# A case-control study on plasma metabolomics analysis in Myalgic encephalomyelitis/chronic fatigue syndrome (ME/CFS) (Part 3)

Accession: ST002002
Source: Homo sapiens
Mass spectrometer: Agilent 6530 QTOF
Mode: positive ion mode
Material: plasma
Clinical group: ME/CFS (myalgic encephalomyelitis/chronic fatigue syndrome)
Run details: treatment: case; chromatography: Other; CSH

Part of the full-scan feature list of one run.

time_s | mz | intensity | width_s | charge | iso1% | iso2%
338 | 868.648 | 9.2e3 | 4 | 1 | 67 | 29
338 | 821.077 | 3.3e3 | 5 | - | - | -
338 | 214.193 | 3.3e3 | 3 | - | - | -
338 | 831.622 | 3.2e3 | 5 | - | - | -
338 | 1631.668 | 2.9e3 | 3 | - | - | -
338 | 917.559 | 2.8e3 | 3 | - | - | -
338 | 916.557 | 2.7e3 | 5 | - | - | -
338 | 948.498 | 2.7e3 | 4 | - | - | -
339 | 538.518 | 5.3e3 | 5 | - | - | -
339 | 748.041 | 2.9e3 | 18 | - | - | -
339 | 893.545 | 2.6e3 | 7 | - | - | -
339 | 520.505 | 2.3e3 | 4 | - | - | -
339 | 998.286 | 6.8e3 | 4 | 1 | 84 | 80
339 | 1606.192 | 6.4e3 | 9 | 1 | 105 | 90
340 | 1660.162 | 9.5e3 | 7 | 1 | 102 | 72
340 | 1618.174 | 8.9e3 | 8 | 1 | 115 | -
340 | 1558.186 | 3.7e3 | 6 | - | - | -
340 | 258.101 | 2.8e3 | 5 | - | - | -
340 | 300.147 | 6.0e3 | 12 | - | - | -
340 | 1610.154 | 5.8e3 | 12 | 1 | 90 | 45
340 | 350.262 | 4.0e3 | 5 | - | - | -
340 | 413.274 | 2.8e3 | 3 | - | - | -
340 | 862.634 | 2.7e3 | 6 | 1 | 60 | -
340 | 1188.871 | 2.6e3 | 5 | - | - | -
340 | 1606.678 | 2.5e3 | 4 | 1 | 104 | -
341 | 1582.200 | 8.5e3 | 8 | 1 | 97 | -
341 | 1213.874 | 4.6e3 | 8 | 2 | 75 | -
341 | 239.148 | 3.2e3 | 13 | - | - | -
341 | 214.090 | 2.8e3 | 6 | - | - | -
341 | 738.582 | 2.7e3 | 4 | - | - | -
341 | 824.575 | 6.8e3 | 2 | - | - | -
341 | 1534.173 | 4.5e3 | 6 | 1 | 96 | 78
341 | 732.588 | 2.7e3 | 3 | - | - | -
341 | 150.027 | 2.3e3 | 13 | - | - | -
342 | 798.613 | 1.0e4 | 8 | - | - | -
342 | 283.261 | 3.9e3 | 43 | - | - | -
342 | 1623.646 | 3.8e3 | 4 | 1 | 102 | -
342 | 781.596 | 3.0e3 | 4 | - | - | -
342 | 1289.810 | 2.7e3 | 5 | - | - | -
342 | 1626.163 | 2.4e3 | 3 | - | - | -
342 | 1594.669 | 7.9e3 | 5 | 1 | 101 | -
342 | 798.092 | 6.9e3 | 5 | - | - | -
342 | 1652.126 | 5.7e3 | 5 | 1 | 122 | -
342 | 1230.350 | 4.8e3 | 5 | 2 | 126 | -
342 | 904.691 | 4.3e3 | 8 | - | - | -
342 | 1663.161 | 3.0e3 | 8 | - | - | -
342 | 1536.147 | 2.7e3 | 11 | - | - | -
342 | 815.609 | 2.7e3 | 4 | - | - | -
342 | 1592.168 | 2.6e3 | 4 | - | - | -
342 | 1558.167 | 2.4e3 | 4 | - | - | -
343 | 1308.469 | 3.6e3 | 6 | 1 | 78 | -
343 | 1578.179 | 3.4e3 | 7 | - | - | -
343 | 1259.832 | 3.0e3 | 5 | 2 | 124 | -
343 | 850.574 | 2.9e3 | 13 | - | - | -
343 | 1583.672 | 7.9e3 | 5 | 2 | 139 | -
343 | 524.882 | 3.6e3 | 22 | - | - | -
343 | 1585.665 | 3.4e3 | 5 | - | - | -
343 | 779.580 | 3.3e3 | 6 | - | - | -
343 | 876.569 | 2.8e3 | 7 | - | - | -
343 | 393.291 | 2.5e3 | 5 | - | - | -
343 | 870.547 | 2.3e3 | 5 | - | - | -
344 | 869.544 | 4.1e3 | 6 | 1 | 62 | -
344 | 1601.204 | 3.6e3 | 8 | - | - | -
344 | 258.101 | 3.0e3 | 8 | - | - | -
344 | 805.577 | 2.9e3 | 3 | 2 | 74 | -
344 | 1418.321 | 2.5e3 | 5 | - | - | -
344 | 1554.147 | 8.5e3 | 4 | 1 | 87 | -
344 | 695.145 | 4.9e3 | 116 | - | - | -
344 | 903.693 | 4.4e3 | 9 | - | - | -
344 | 1640.175 | 3.5e3 | 5 | - | - | -
344 | 1610.176 | 3.2e3 | 4 | - | - | -
344 | 1557.171 | 2.8e3 | 5 | - | - | -
344 | 1232.357 | 2.7e3 | 5 | - | - | -
345 | 136.067 | 2.7e3 | 9 | - | - | -
345 | 1586.185 | 2.5e3 | 7 | - | - | -
345 | 1100.860 | 4.0e3 | 8 | 1 | 83 | -
345 | 1413.822 | 2.7e3 | 5 | - | - | -
345 | 982.448 | 2.3e3 | 4 | - | - | -
346 | 770.586 | 8.0e3 | 4 | - | - | -
346 | 1560.193 | 7.2e3 | 3 | 1 | 101 | 53
346 | 300.149 | 5.5e3 | 15 | - | - | -
346 | 1504.159 | 5.4e3 | 3 | 1 | 119 | 50
346 | 352.248 | 3.6e3 | 11 | - | - | -
346 | 592.952 | 3.3e3 | 12 | - | - | -
346 | 1607.212 | 2.6e3 | 2 | - | - | -
346 | 521.890 | 2.4e3 | 6 | - | - | -
346 | 924.496 | 5.2e3 | 9 | 1 | 59 | 81
346 | 138.123 | 3.6e3 | 6 | - | - | -
346 | 803.658 | 2.9e3 | 6 | - | - | -
346 | 302.144 | 2.7e3 | 17 | - | - | -
346 | 480.392 | 2.5e3 | 13 | - | - | -
347 | 413.266 | 4.2e3 | 12 | - | - | -
347 | 242.125 | 3.2e3 | 5 | - | - | -
347 | 435.318 | 3.0e3 | 8 | - | - | -
347 | 969.438 | 2.9e3 | 4 | - | - | -
347 | 214.093 | 2.8e3 | 4 | - | - | -
347 | 642.561 | 2.6e3 | 4 | - | - | -
347 | 971.427 | 2.5e3 | 3 | - | - | -
347 | 911.467 | 6.4e3 | 5 | 1 | 58 | 70
347 | 1288.407 | 5.1e3 | 4 | 1 | 77 | 96
347 | 242.225 | 2.8e3 | 3 | - | - | -
348 | 678.598 | 3.0e3 | 3 | - | - | -
348 | 609.529 | 2.8e3 | 5 | - | - | -
348 | 608.526 | 4.3e3 | 4 | - | - | -
348 | 692.615 | 3.0e3 | 5 | 1 | 56 | -
348 | 847.636 | 2.7e3 | 8 | - | - | -
348 | 134.099 | 2.4e3 | 3 | - | - | -
348 | 728.612 | 2.3e3 | 4 | - | - | -
349 | 658.540 | 3.6e3 | 6 | - | - | -
349 | 239.147 | 3.1e3 | 4 | - | - | -
349 | 151.097 | 2.8e3 | 13 | - | - | -
349 | 390.283 | 2.6e3 | 26 | - | - | -
349 | 188.055 | 7.2e3 | 13 | - | - | -
349 | 559.454 | 5.0e3 | 5 | - | - | -
349 | 138.127 | 4.3e3 | 17 | - | - | -
349 | 604.523 | 3.7e3 | 5 | - | - | -
349 | 464.378 | 2.9e3 | 16 | - | - | -
350 | 275.276 | 4.5e3 | 25 | - | - | -
350 | 914.610 | 3.3e3 | 4 | - | - | -
350 | 588.499 | 3.2e3 | 5 | - | - | -
350 | 616.532 | 9.9e3 | 5 | 1 | 38 | -
350 | 515.411 | 8.8e3 | 5 | 1 | 51 | -
350 | 862.630 | 5.7e3 | 7 | 1 | 68 | -
350 | 537.394 | 5.1e3 | 5 | - | - | -
350 | 200.079 | 3.4e3 | 5 | - | - | -
351 | 799.640 | 3.7e3 | 10 | - | - | -
351 | 540.532 | 3.4e3 | 8 | 1 | 32 | -
351 | 783.580 | 3.1e3 | 4 | - | - | -
351 | 749.600 | 2.5e3 | 4 | - | - | -
351 | 205.188 | 3.9e3 | 20 | - | - | -
351 | 206.091 | 3.7e3 | 34 | - | - | -
351 | 592.954 | 3.0e3 | 6 | - | - | -
351 | 480.400 | 2.8e3 | 4 | - | - | -
352 | 537.534 | 9.0e3 | 6 | 1 | 51 | -
352 | 918.572 | 3.4e3 | 5 | 1 | 68 | -
352 | 1126.877 | 2.9e3 | 5 | 1 | 78 | -
352 | 894.653 | 2.3e3 | 2 | - | - | -
352 | 892.556 | 1.0e4 | 6 | 1 | 61 | 44
352 | 1648.222 | 8.5e3 | 3 | 1 | 91 | 59
352 | 638.652 | 7.0e3 | 4 | - | - | -
352 | 547.926 | 6.6e3 | 167 | 1 | 49 | -
352 | 1556.192 | 6.1e3 | 4 | 1 | 124 | 88
352 | 1532.191 | 5.5e3 | 5 | 1 | 86 | 47
352 | 777.583 | 5.4e3 | 5 | - | - | -
352 | 937.481 | 4.5e3 | 7 | 1 | 74 | 90
352 | 1316.423 | 4.3e3 | 7 | - | - | -
352 | 1606.210 | 4.1e3 | 4 | 1 | 94 | 104
352 | 350.259 | 3.4e3 | 6 | - | - | -
352 | 1623.209 | 2.9e3 | 4 | - | - | -
352 | 950.517 | 2.8e3 | 5 | - | - | -
352 | 152.050 | 2.8e3 | 7 | - | - | -
352 | 166.100 | 2.4e3 | 4 | - | - | -
352 | 997.436 | 2.3e3 | 3 | - | - | -
353 | 1586.204 | 6.2e3 | 4 | 1 | 105 | 60
353 | 228.106 | 3.9e3 | 14 | - | - | -
353 | 464.372 | 3.9e3 | 5 | - | - | -
353 | 1314.425 | 3.8e3 | 7 | 1 | 84 | -
353 | 950.506 | 3.1e3 | 9 | 1 | 71 | 84
353 | 817.605 | 2.9e3 | 6 | - | - | -
353 | 1634.228 | 2.8e3 | 4 | - | - | -
353 | 1636.228 | 2.3e3 | 3 | - | - | -
353 | 858.595 | 2.7e3 | 5 | - | - | -
353 | 136.070 | 2.4e3 | 6 | - | - | -
354 | 824.621 | 7.5e3 | 12 | 1 | 55 | -
354 | 718.617 | 4.7e3 | 5 | - | - | -
354 | 1559.210 | 4.3e3 | 4 | - | - | -
354 | 302.148 | 3.1e3 | 3 | - | - | -
354 | 773.626 | 2.6e3 | 7 | - | - | -
354 | 512.495 | 2.3e3 | 4 | - | - | -
355 | 178.120 | 4.4e3 | 14 | - | - | -
355 | 153.138 | 3.5e3 | 3 | - | - | -
355 | 924.016 | 3.0e3 | 23 | - | - | -
355 | 895.553 | 2.5e3 | 6 | - | - | -
355 | 791.548 | 6.0e3 | 6 | - | - | -
355 | 272.261 | 4.4e3 | 13 | - | - | -
355 | 704.615 | 3.4e3 | 3 | - | - | -
355 | 153.136 | 3.4e3 | 6 | - | - | -
355 | 667.465 | 2.7e3 | 4 | - | - | -
355 | 1317.418 | 2.6e3 | 6 | - | - | -
356 | 634.539 | 6.3e3 | 12 | - | - | -
356 | 661.551 | 2.7e3 | 5 | - | - | -
356 | 638.611 | 7.7e3 | 3 | - | - | -
356 | 731.491 | 7.7e3 | 5 | 1 | 67 | -
356 | 701.408 | 2.3e3 | 4 | - | - | -
357 | 848.504 | 1.0e4 | 6 | 1 | 57 | -
357 | 792.593 | 9.1e3 | 5 | 1 | 49 | -
357 | 1347.880 | 3.7e3 | 4 | 1 | 75 | 44
357 | 1236.959 | 5.1e3 | 4 | 1 | 107 | 45
357 | 710.511 | 3.9e3 | 4 | - | - | -
357 | 783.515 | 3.7e3 | 3 | - | - | -
357 | 963.587 | 2.9e3 | 5 | - | - | -
358 | 166.106 | 3.2e3 | 5 | - | - | -
358 | 819.587 | 2.7e3 | 3 | - | - | -
358 | 256.819 | 2.7e3 | 8 | - | - | -
359 | 611.589 | 6.0e3 | 5 | 1 | 41 | -
359 | 230.140 | 4.6e3 | 29 | - | - | -
359 | 610.587 | 8.8e3 | 6 | - | - | -
359 | 1126.040 | 7.1e3 | 4 | 1 | 77 | 36
359 | 818.597 | 3.7e3 | 5 | - | - | -
359 | 214.095 | 2.8e3 | 9 | - | - | -
360 | 255.234 | 6.6e3 | 24 | - | - | -
360 | 300.144 | 5.3e3 | 2 | - | - | -
360 | 302.146 | 2.8e3 | 5 | - | - | -
361 | 300.288 | 6.1e3 | 42 | - | - | -
361 | 242.222 | 4.4e3 | 6 | - | - | -
361 | 625.623 | 4.1e3 | 5 | 1 | 51 | -
361 | 338.093 | 4.1e3 | 8 | - | - | -
361 | 254.244 | 2.7e3 | 8 | - | - | -
361 | 381.284 | 2.3e3 | 8 | - | - | -
361 | 480.400 | 2.3e3 | 3 | - | - | -
362 | 426.199 | 4.2e3 | 6 | - | - | -
362 | 702.546 | 3.7e3 | 7 | - | - | -
362 | 165.112 | 3.3e3 | 23 | - | - | -
362 | 238.210 | 2.5e3 | 4 | - | - | -
362 | 686.556 | 2.3e3 | 4 | 1 | 64 | -
363 | 153.138 | 3.7e3 | 6 | - | - | -
363 | 918.567 | 2.6e3 | 3 | - | - | -
363 | 661.552 | 2.4e3 | 5 | - | - | -
363 | 199.170 | 2.3e3 | 11 | - | - | -
363 | 230.142 | 3.4e3 | 7 | - | - | -
364 | 230.137 | 3.7e3 | 5 | - | - | -
364 | 592.951 | 2.7e3 | 8 | - | - | -
364 | 748.045 | 2.4e3 | 6 | - | - | -
364 | 154.121 | 2.4e3 | 6 | - | - | -
364 | 195.122 | 5.7e3 | 83 | - | - | -
364 | 272.260 | 3.5e3 | 4 | - | - | -
364 | 799.629 | 3.5e3 | 6 | - | - | -
364 | 910.522 | 2.9e3 | 8 | - | - | -
364 | 862.628 | 2.4e3 | 6 | - | - | -
365 | 153.136 | 3.7e3 | 14 | - | - | -
365 | 551.929 | 3.6e3 | 36 | - | - | -
365 | 695.633 | 2.6e3 | 10 | - | - | -
365 | 544.919 | 2.5e3 | 10 | - | - | -
365 | 861.613 | 2.4e3 | 4 | - | - | -
365 | 871.671 | 2.4e3 | 4 | - | - | -
365 | 695.146 | 4.8e3 | 6 | - | - | -
365 | 136.068 | 4.7e3 | 12 | - | - | -
365 | 205.190 | 4.6e3 | 11 | - | - | -
365 | 178.121 | 4.0e3 | 11 | - | - | -
365 | 246.239 | 2.7e3 | 11 | - | - | -
365 | 942.457 | 2.5e3 | 5 | - | - | -
366 | 849.652 | 8.6e3 | 8 | 1 | 36 | -
366 | 841.625 | 4.9e3 | 5 | - | - | -
366 | 779.580 | 4.7e3 | 6 | - | - | -
366 | 533.902 | 3.6e3 | 25 | - | - | -
366 | 912.520 | 2.9e3 | 4 | 1 | 59 | -
366 | 885.505 | 3.6e3 | 5 | - | - | -
366 | 896.687 | 3.4e3 | 6 | 1 | 85 | -
366 | 533.908 | 3.1e3 | 16 | - | - | -
366 | 817.680 | 2.6e3 | 6 | - | - | -
367 | 870.664 | 3.0e3 | 5 | - | - | -
367 | 188.055 | 8.6e3 | 54 | - | - | -
367 | 865.610 | 5.8e3 | 9 | 1 | 55 | -
367 | 694.633 | 5.7e3 | 9 | - | - | -
367 | 758.585 | 5.0e3 | 9 | - | - | -
367 | 886.502 | 4.4e3 | 5 | 1 | 52 | -
367 | 151.097 | 3.4e3 | 11 | - | - | -
367 | 199.175 | 3.4e3 | 5 | - | - | -
368 | 214.193 | 8.0e3 | 17 | - | - | -
368 | 884.504 | 4.9e3 | 5 | - | - | -
368 | 548.924 | 3.8e3 | 14 | - | - | -
368 | 219.205 | 2.6e3 | 18 | - | - | -
368 | 551.925 | 4.0e3 | 6 | - | - | -
368 | 820.640 | 3.9e3 | 8 | - | - | -
368 | 200.074 | 3.9e3 | 20 | - | - | -
368 | 864.646 | 3.8e3 | 13 | - | - | -
368 | 734.601 | 2.9e3 | 12 | - | - | -
368 | 794.605 | 2.8e3 | 4 | - | - | -
369 | 283.263 | 3.0e3 | 14 | - | - | -
369 | 242.227 | 2.8e3 | 6 | - | - | -
369 | 936.529 | 2.5e3 | 5 | - | - | -
369 | 1261.454 | 2.3e3 | 3 | - | - | -
369 | 166.103 | 3.2e3 | 5 | - | - | -
369 | 269.246 | 2.5e3 | 2 | - | - | -
370 | 784.592 | 4.2e3 | 9 | - | - | -
370 | 606.969 | 2.6e3 | 5 | - | - | -
370 | 874.664 | 2.5e3 | 6 | - | - | -
370 | 214.090 | 2.4e3 | 3 | - | - | -
371 | 523.880 | 7.0e3 | 8 | - | - | -
371 | 1550.215 | 6.3e3 | 4 | 1 | 88 | 48
371 | 1072.305 | 6.3e3 | 5 | 1 | 92 | -
371 | 1547.229 | 5.4e3 | 5 | 1 | 98 | 64
371 | 891.615 | 4.4e3 | 6 | 1 | 86 | 55
371 | 835.650 | 4.0e3 | 6 | - | - | -
371 | 352.248 | 3.7e3 | 27 | - | - | -
371 | 836.634 | 3.6e3 | 5 | - | - | -
371 | 480.394 | 3.3e3 | 38 | - | - | -
371 | 1560.221 | 3.2e3 | 4 | 1 | 66 | -
371 | 1075.305 | 3.1e3 | 4 | - | - | -
371 | 917.623 | 2.7e3 | 4 | 1 | 51 | -
371 | 1623.287 | 2.5e3 | 5 | - | - | -
371 | 910.538 | 2.4e3 | 7 | - | - | -
372 | 300.146 | 6.3e3 | 11 | - | - | -
372 | 1584.229 | 2.6e3 | 5 | 1 | 89 | 77
372 | 834.652 | 1.0e4 | 5 | - | - | -
372 | 1074.307 | 5.0e3 | 5 | - | - | -
372 | 926.521 | 4.8e3 | 7 | - | - | -
372 | 300.284 | 4.6e3 | 3 | 1 | 33 | -
372 | 228.105 | 4.0e3 | 25 | - | - | -
372 | 754.586 | 3.9e3 | 5 | - | - | -
372 | 826.630 | 3.8e3 | 10 | - | - | -
372 | 875.662 | 3.4e3 | 3 | - | - | -
372 | 811.101 | 3.3e3 | 5 | - | - | -
372 | 548.919 | 2.6e3 | 5 | - | - | -
372 | 1597.298 | 2.4e3 | 4 | - | - | -
372 | 774.607 | 2.3e3 | 6 | - | - | -
372 | 1103.886 | 2.3e3 | 9 | - | - | -
373 | 687.200 | 6.1e3 | 5 | 1 | 49 | -
373 | 1640.200 | 3.7e3 | 4 | 1 | 100 | 60
373 | 780.600 | 3.1e3 | 13 | - | - | -
373 | 924.014 | 3.0e3 | 25 | - | - | -
373 | 1637.241 | 2.4e3 | 5 | 1 | 90 | -
373 | 758.575 | 4.0e3 | 5 | - | - | -
373 | 275.279 | 3.7e3 | 2 | - | - | -
373 | 664.465 | 3.5e3 | 4 | - | - | -
373 | 381.284 | 3.5e3 | 13 | - | - | -
373 | 1626.229 | 2.9e3 | 5 | 1 | 79 | -
373 | 827.623 | 2.7e3 | 5 | - | - | -
373 | 825.654 | 2.7e3 | 8 | - | - | -
374 | 392.287 | 7.3e3 | 90 | - | - | -
374 | 1598.213 | 5.1e3 | 4 | - | - | -
374 | 1102.878 | 3.3e3 | 8 | - | - | -
374 | 1293.421 | 3.1e3 | 4 | 1 | 65 | -
374 | 856.645 | 2.3e3 | 6 | 1 | 62 | -
374 | 1603.243 | 3.7e3 | 6 | 1 | 67 | -
374 | 592.949 | 3.1e3 | 12 | - | - | -
374 | 928.514 | 2.8e3 | 8 | - | - | -
374 | 927.528 | 2.6e3 | 5 | - | - | -
375 | 272.264 | 3.7e3 | 13 | - | - | -
375 | 205.187 | 3.5e3 | 3 | - | - | -
375 | 206.090 | 3.4e3 | 4 | - | - | -
375 | 166.103 | 2.9e3 | 4 | - | - | -
375 | 167.150 | 2.8e3 | 9 | - | - | -
375 | 1290.428 | 5.2e3 | 9 | 1 | 77 | 72
375 | 894.579 | 3.5e3 | 11 | - | - | -
375 | 545.928 | 2.7e3 | 14 | - | - | -
375 | 136.069 | 2.6e3 | 6 | - | - | -
375 | 892.620 | 2.4e3 | 6 | - | - | -
376 | 895.570 | 2.8e3 | 6 | - | - | -
376 | 584.524 | 4.9e3 | 5 | - | - | -
377 | 654.603 | 5.4e3 | 5 | 1 | 48 | -
377 | 744.646 | 4.6e3 | 3 | 1 | 64 | -
377 | 230.139 | 3.6e3 | 6 | - | - | -
377 | 682.630 | 2.8e3 | 7 | - | - | -
377 | 910.525 | 2.5e3 | 7 | - | - | -
377 | 832.650 | 2.5e3 | 4 | - | - | -
377 | 971.450 | 2.4e3 | 6 | - | - | -
377 | 626.571 | 2.3e3 | 6 | - | - | -
377 | 668.617 | 8.0e3 | 8 | 1 | 51 | -
377 | 765.577 | 7.3e3 | 49 | - | - | -
377 | 913.487 | 4.6e3 | 11 | 1 | 72 | 87
377 | 464.375 | 3.6e3 | 21 | - | - | -
377 | 836.622 | 3.3e3 | 4 | - | - | -
377 | 665.502 | 3.1e3 | 4 | - | - | -
377 | 585.529 | 3.0e3 | 6 | - | - | -
377 | 589.481 | 2.7e3 | 4 | - | - | -
378 | 300.145 | 6.5e3 | 34 | - | - | -
378 | 368.422 | 2.7e3 | 15 | - | - | -
378 | 660.554 | 8.2e3 | 5 | 1 | 47 | 17
378 | 742.540 | 7.1e3 | 6 | - | - | -
378 | 255.235 | 6.7e3 | 17 | - | - | -
378 | 687.567 | 6.4e3 | 5 | 1 | 33 | -
378 | 824.648 | 6.0e3 | 13 | - | - | -
378 | 730.633 | 4.0e3 | 4 | 1 | 50 | -
378 | 269.250 | 2.7e3 | 2 | - | - | -
379 | 744.635 | 5.6e3 | 3 | - | - | -
379 | 594.579 | 3.7e3 | 6 | - | - | -
379 | 936.536 | 2.5e3 | 10 | - | - | -
379 | 938.524 | 2.5e3 | 14 | - | - | -
379 | 566.548 | 4.9e3 | 6 | - | - | -
379 | 242.223 | 3.8e3 | 10 | - | - | -
379 | 822.482 | 2.3e3 | 4 | - | - | -
380 | 686.453 | 2.4e3 | 8 | - | - | -
380 | 548.537 | 2.3e3 | 5 | - | - | -
380 | 743.543 | 3.8e3 | 7 | - | - | -
380 | 166.099 | 2.8e3 | 7 | - | - | -
380 | 639.563 | 2.5e3 | 8 | - | - | -
381 | 258.099 | 3.7e3 | 43 | - | - | -
381 | 136.064 | 2.8e3 | 3 | - | - | -
381 | 766.577 | 2.4e3 | 7 | - | - | -
381 | 450.360 | 2.3e3 | 16 | - | - | -
381 | 681.621 | 5.8e3 | 8 | - | - | -
381 | 666.598 | 5.1e3 | 7 | - | - | -
381 | 275.275 | 4.6e3 | 49 | - | - | -
381 | 283.262 | 4.2e3 | 11 | - | - | -
381 | 575.502 | 3.3e3 | 7 | 1 | 45 | -
381 | 151.096 | 3.0e3 | 6 | - | - | -
381 | 939.501 | 2.5e3 | 3 | - | - | -
381 | 653.619 | 2.4e3 | 4 | - | - | -
382 | 135.084 | 6.8e3 | 64 | - | - | -
382 | 615.494 | 6.1e3 | 9 | 1 | 45 | -
382 | 756.633 | 4.4e3 | 5 | 1 | 50 | -
382 | 754.572 | 2.9e3 | 6 | - | - | -
382 | 426.204 | 4.1e3 | 9 | - | - | -
382 | 667.612 | 2.3e3 | 4 | - | - | -
382 | 680.617 | 1.0e4 | 9 | - | - | -
382 | 435.324 | 5.0e3 | 8 | 1 | 44 | -
382 | 153.134 | 4.7e3 | 19 | - | - | -
383 | 236.166 | 5.9e3 | 44 | - | - | -
383 | 652.584 | 5.0e3 | 10 | - | - | -
